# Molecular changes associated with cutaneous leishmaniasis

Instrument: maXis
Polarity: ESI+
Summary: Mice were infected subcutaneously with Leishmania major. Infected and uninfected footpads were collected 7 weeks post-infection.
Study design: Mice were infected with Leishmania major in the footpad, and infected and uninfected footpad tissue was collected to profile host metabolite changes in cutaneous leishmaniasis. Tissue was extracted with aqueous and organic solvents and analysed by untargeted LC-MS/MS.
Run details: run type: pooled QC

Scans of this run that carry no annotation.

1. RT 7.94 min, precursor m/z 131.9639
78.9968=100,86.0637=62,86.1015=88,101.0384=79,121.9678=999,123.9751=83,131.9620=105

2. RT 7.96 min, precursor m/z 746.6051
86.0990=52,125.0022=52,147.1190=136,173.1351=31,184.0755=289,191.1457=58,219.0949=83,237.1062=38,269.0976=63,271.0780=76,317.0374=75,331.1469=183,333.0695=110,387.2097=72,431.1226=33,471.1518=115,473.1552=37,487.1832=86,489.1712=49,505.1950=42,637.2878=34,653.3184=59,677.3157=49,693.3500=323,694.3541=108,695.3508=78,709.3816=999,710.3853=318,711.3804=144

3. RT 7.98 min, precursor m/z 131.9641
79.0574=77,80.9420=112,86.0963=110,88.0087=66,98.9523=149,106.0675=64,121.9685=999,131.9631=102

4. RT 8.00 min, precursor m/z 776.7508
79.0575=34,81.0729=53,82.0676=76,83.0881=40,86.0993=159,93.0738=46,95.0881=40,109.1040=37,125.0011=111,184.0763=733,185.0795=41,224.2396=112,236.2398=999,237.2442=146,238.2480=39,250.2541=56,254.2491=122,264.2709=143,758.7376=46,759.7413=35

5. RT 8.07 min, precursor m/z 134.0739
77.0440=110,79.0578=276,82.9428=60,87.1024=139,93.0470=100,100.9487=160,105.0483=294,105.9564=97,106.0695=84,109.0768=129,121.9722=147,123.9651=999,126.9720=76,134.0752=689

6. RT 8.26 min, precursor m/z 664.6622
81.0726=98,82.0678=389,83.0714=47,83.0874=36,93.0704=44,95.0901=111,96.0834=88,110.0996=31,236.2362=31,238.2555=71,250.2546=999,251.2572=226,252.2636=39,254.2807=39,264.2720=365,265.2787=47,268.2659=59,269.2660=70,278.2906=42,282.2841=66,282.3167=83,492.5500=31,510.5626=130,511.5753=79,512.5681=38,628.6407=32,646.6495=77,647.6535=30

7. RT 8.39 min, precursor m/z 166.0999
83.0648=167,84.0456=35,107.0636=45,122.0771=32,124.0891=999,125.0943=88,148.0861=32,166.1013=100

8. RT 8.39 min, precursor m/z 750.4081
81.0727=104,83.0889=48,86.0994=194,91.0575=63,93.0719=83,95.0877=57,125.0019=246,147.1174=43,149.0020=33,164.0072=32,184.0757=999,185.0765=44,191.1443=32,219.0956=108,271.0789=46,317.0380=79,331.1465=97,332.1429=55,333.0671=111,335.0653=39,387.2116=58,471.1488=40,487.1833=44,489.1683=69,606.5496=34,653.3138=31,693.3497=135,694.3533=117,695.3466=100,709.3824=476,710.3870=225,711.3764=250,712.3847=31

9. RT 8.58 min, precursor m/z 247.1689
83.0625=87,107.0625=62,124.0892=999,125.0912=40,148.0902=301,164.0906=41,165.1145=46,185.1613=52,187.1329=75,189.0932=40,191.1737=41

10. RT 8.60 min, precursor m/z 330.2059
83.0622=251,107.0638=231,111.0830=139,117.0742=107,124.0885=999,125.0909=147,127.1702=111,148.0888=231,151.1248=92,165.1164=207,166.1192=52,177.1483=88,197.0915=175,207.1269=115,230.1453=263,232.1313=103,242.1825=151,246.1815=171,248.0976=139,268.2701=143,328.2008=115,328.2599=207,328.3041=92

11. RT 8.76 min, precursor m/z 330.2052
80.0545=32,83.0636=580,98.9772=46,107.0659=62,108.0669=74,124.0887=999,125.0745=91,125.0910=118,148.0886=519,149.0816=87,150.0695=46,165.1158=767,166.1177=108,188.1182=38,190.1103=44,206.1464=79,207.1267=241,220.8899=38,230.1421=235,231.1318=39,232.1377=30

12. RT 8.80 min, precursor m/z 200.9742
96.9434=214,102.9487=75,103.9600=72,113.9649=75,114.9484=65,115.9518=85,119.9511=72,129.9430=101,131.9541=95,132.9588=999,135.0664=52,136.9527=85,137.9530=70,140.9658=98,141.9344=90,143.9584=80,155.9730=93,157.0975=93,157.9849=75,177.9582=134,187.9676=49

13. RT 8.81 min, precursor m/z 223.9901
80.0628=150,82.0690=103,84.9401=71,85.9489=127,86.1000=77,97.0826=71,101.9444=136,103.9579=82,114.9503=233,117.9364=97,118.9480=97,119.9519=100,124.0594=82,124.9475=74,125.0742=236,126.0524=100,131.9544=171,132.9604=999,133.9676=94,136.9559=124,136.9905=80,137.1176=82,141.9358=103,141.9612=80,142.9588=124,144.9917=118,145.9950=112,149.9659=118,150.9731=130,155.9792=404,156.9871=351,159.9757=97,165.9742=85,179.9811=94,182.9690=94,200.9734=183

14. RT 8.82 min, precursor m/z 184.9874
92.9748=50,93.9582=107,94.9678=32,99.9765=42,102.9599=59,103.9563=56,116.9742=999,117.9827=522,119.9776=44,126.9661=76,127.9774=43,133.9580=33,133.9756=38,134.9860=86,143.9610=52,148.9697=72,159.9725=31,171.9825=33

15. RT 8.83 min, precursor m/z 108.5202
92.9574=175,96.0117=161,97.0125=999,106.0154=433

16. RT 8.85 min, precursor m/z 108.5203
74.9390=193,75.9493=86,78.0022=189,85.0090=144,87.0073=814,88.0059=267,89.9071=136,93.0092=185,96.0127=169,97.0142=773,97.1325=140,98.8737=144,102.9466=115,106.0173=999,106.9517=111,106.9797=49

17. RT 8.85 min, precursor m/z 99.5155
84.0092=107,84.9508=64,88.0087=89,91.0908=89,93.9591=105,96.0102=169,97.0121=999

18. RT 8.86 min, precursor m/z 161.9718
74.9333=60,79.0583=72,83.9321=46,84.9617=88,85.9469=102,86.9601=64,91.0327=108,92.9503=68,93.9544=66,95.9486=82,103.9593=84,115.9674=164,116.0133=68,116.9748=999,117.0573=70,117.9624=56,117.9841=44,118.9726=138,120.9498=62,122.0683=60,126.0432=72,132.9606=136,134.9814=46,135.0693=48,137.9666=80,137.9876=70,138.9571=44,141.9625=72,148.9636=132,151.0418=34,161.9749=66

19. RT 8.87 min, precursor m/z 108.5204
75.0009=84,84.0037=289,84.0774=108,84.9131=60,85.0083=68,86.0116=75,86.9894=93,87.0073=505,91.9094=44,93.0103=75,95.0146=115,96.0113=999,97.0126=430,97.9554=73,98.9465=73,99.0098=119,99.9506=68,100.9546=86,102.9559=55,105.0152=287,106.0188=379,106.9629=49,107.0145=179

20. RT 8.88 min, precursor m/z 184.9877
75.9498=30,83.0620=43,84.9434=37,93.9596=88,102.8944=59,102.9567=31,112.9530=42,114.9691=37,116.9743=999,117.9815=330,118.9713=148,119.9760=33,124.0906=90,126.9695=62,127.9808=36,135.9921=53,143.9246=46,150.9600=35,161.9704=40

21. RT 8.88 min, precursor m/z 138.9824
96.0469=163,96.9444=95,98.8988=95,99.9356=119,110.0756=109,115.9652=102,116.9740=999,119.9488=170,119.9618=160,120.9831=51,126.9692=156

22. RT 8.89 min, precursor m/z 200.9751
83.9316=79,88.9542=166,90.9516=139,93.9812=103,102.8964=123,102.9530=123,107.9532=155,109.9720=123,111.0721=135,113.9553=75,114.9510=135,115.9817=103,116.9709=83,118.9477=111,118.9680=131,120.9631=95,125.9567=119,127.9623=139,130.9659=103,132.9619=999,135.9452=159,140.9462=238,148.9819=309,150.9831=67,154.9593=75,156.9568=99,157.0764=99,167.0524=139,171.9962=103,174.0011=79,177.9496=143,179.0001=111,191.0589=52,194.9130=103,196.0036=115,196.9733=91

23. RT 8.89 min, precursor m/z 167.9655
80.9165=76,82.9311=48,82.9483=46,84.9624=999,88.9924=66,96.0099=89,98.9449=66,101.9618=129,102.9413=91,102.9730=170,105.9645=350,107.9607=61,109.9602=96,112.8974=101,112.9599=66,120.9848=233,122.9682=56,123.0088=61,123.9763=81,128.9537=99,129.9549=94,130.9808=66,131.9774=112,132.9604=61,135.9697=96,138.9610=79,139.9960=124,144.0021=51

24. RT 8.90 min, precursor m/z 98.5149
75.0006=97,78.0005=76,84.0051=398,86.0097=156,87.0079=999,88.9604=55,89.0045=35,89.9512=90,90.9502=491,93.0118=171,94.0100=74,96.0127=971,96.0419=66,97.0111=131

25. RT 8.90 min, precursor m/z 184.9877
75.9482=61,93.9591=167,102.8948=195,102.9581=83,103.9571=43,113.9623=42,114.9669=57,116.9744=999,117.9821=442,118.9682=70,119.9766=33,120.9065=69,124.0913=64,126.9701=107,132.9771=31,134.9882=46,135.9932=38,143.9205=129,161.9326=50

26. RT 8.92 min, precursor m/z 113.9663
90.9501=999,91.0042=207,100.0103=165,100.9457=154,108.0150=33,108.9600=419,113.9663=76

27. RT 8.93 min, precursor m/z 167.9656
75.0137=166,81.9618=65,82.9500=98,84.9621=999,85.9477=172,92.9474=77,98.9437=71,100.9722=74,102.9723=190,112.9465=59,116.9689=54,118.9704=56,120.9802=119,126.9737=104,140.9460=68,143.9734=131

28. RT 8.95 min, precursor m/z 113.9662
90.9504=999,91.0037=88,100.0094=66,100.9460=127,108.9610=454,113.9646=43

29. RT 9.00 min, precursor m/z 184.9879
74.9576=124,83.0625=76,84.9498=48,84.9624=114,90.9501=158,91.9466=50,94.9652=77,97.0041=50,97.9750=53,98.9386=54,98.9810=108,102.9520=67,105.9599=64,113.9655=140,116.9742=999,117.9816=419,118.9699=57,119.9513=57,119.9821=155,120.9486=54,124.0904=355,126.9683=63,128.9700=69,131.9725=124,132.9848=72,136.9563=47,137.9722=47,143.9611=93,144.1425=53,148.9645=96,155.9827=75,161.9390=60,161.9715=63,162.0092=64,162.9627=63,172.0841=53

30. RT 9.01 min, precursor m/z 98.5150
86.0094=46,87.0066=999,88.9564=60,89.9541=34,90.9513=451,91.9819=44,93.0079=106,93.9613=61,94.0114=46,95.0113=42,95.9755=50,96.0121=821,97.0131=158

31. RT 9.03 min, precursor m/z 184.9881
74.9545=176,79.0226=70,79.0576=52,83.0633=141,84.0476=74,84.9640=109,93.9583=276,97.9728=182,98.9735=72,102.9582=113,107.0657=67,107.9502=63,113.9679=65,114.9532=85,115.9505=67,115.9651=63,115.9864=126,116.9485=72,116.9744=999,117.9832=484,124.0872=106,125.0966=148,126.9699=124,127.9848=85,128.9493=52,129.9268=67,133.9742=52,134.9586=91,143.9579=98,146.9645=56,148.0924=191,148.9678=128,160.9747=87,161.9716=56,178.9676=87,181.9520=89

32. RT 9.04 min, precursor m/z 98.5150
78.0019=35,84.0059=82,86.0089=44,87.0071=817,88.0058=74,88.9546=36,90.9506=284,91.9569=38,93.0105=43,96.0128=999,97.0080=75

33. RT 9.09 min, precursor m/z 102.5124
74.9789=257,79.0211=396,85.0278=257,86.0244=465,88.0244=999,89.9650=356,91.0022=307,97.0318=772

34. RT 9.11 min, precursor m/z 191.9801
79.0610=62,82.9494=60,90.9079=44,90.9493=54,100.9495=46,100.9939=52,105.9632=110,107.9298=80,107.9654=102,118.0319=58,118.9806=42,121.9699=159,122.0585=32,122.9734=108,123.9667=999,124.9699=66,132.9232=46,133.0657=124,134.9545=58,135.0452=62,144.9453=64,144.9612=62,148.9754=56,149.9552=104,149.9908=82,153.9539=52,162.9262=66,167.9594=68,168.9493=66,175.0986=86,178.9424=66,182.9180=84,188.9775=52

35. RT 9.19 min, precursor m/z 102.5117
79.0977=330,88.0265=999,91.9633=150,97.0317=270

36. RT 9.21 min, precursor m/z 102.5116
77.0194=167,79.0211=163,88.0261=999,97.0312=539,98.0344=84

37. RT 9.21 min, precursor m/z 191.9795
79.0566=57,82.9367=74,84.9648=67,91.0554=84,95.0117=82,102.9508=47,105.9623=232,107.0545=151,107.9317=79,107.9635=84,113.9664=59,114.9611=59,116.9700=72,121.9692=59,122.9756=161,123.9669=999,124.9707=163,125.0912=45,125.9627=77,131.9533=89,133.9602=59,138.0100=89,146.0303=64,149.9565=220,151.0051=82,155.9525=57,155.9752=77,162.0209=52,167.9634=72,179.0576=54,180.8831=62,188.9286=52

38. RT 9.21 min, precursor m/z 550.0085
90.9509=711,92.9515=160,95.0147=147,100.9481=279,108.9617=368,112.0902=138,115.9640=999,116.9634=150,133.9723=791,151.9802=368,175.9916=208,185.9516=147,186.9591=221,190.9253=144,202.9654=170,209.9300=147,234.9667=230,246.9234=202,247.9349=557,250.9152=183,265.9502=138,277.8736=131,288.9203=147,288.9654=150,309.1778=147,362.8596=147,376.8810=135,403.8126=195,436.2832=150,451.9607=157,453.9523=157,454.9193=147,526.9917=384,527.4945=192,536.9886=154,538.9962=138

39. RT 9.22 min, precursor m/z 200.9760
84.9634=128,88.9560=143,89.9452=143,89.9653=117,90.9507=999,91.9525=150,96.9395=102,98.0597=124,98.9754=99,101.9547=139,107.9520=402,108.9126=117,108.9613=124,114.9717=146,116.9299=117,117.9376=260,118.9491=121,120.9512=154,125.9619=359,128.9548=252,131.9797=388,132.9581=241,134.9736=117,135.9468=260,137.9639=106,143.0028=102,143.0723=106,146.9646=190,149.9839=150,153.9619=296,154.9682=110,154.9956=132,155.9593=95,160.1129=128,172.9726=135,176.9758=227

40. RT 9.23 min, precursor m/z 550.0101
78.9380=72,92.0347=81,93.0140=69,95.0118=112,97.0676=78,108.9619=110,113.9650=94,115.9626=362,117.9600=76,131.9759=65,133.9728=999,151.9858=108,167.0197=84,175.9865=80,203.9621=118,226.8975=94,229.9286=88,245.9405=99,246.9219=183,247.9370=214,248.9126=113,249.9223=67,250.9104=100,254.9725=120,265.9437=134,275.9482=73,299.9309=78,312.8711=99,319.9312=91,320.9166=73,321.9297=221,373.3564=69,390.9296=75,453.9382=88,523.9445=75,526.9907=161
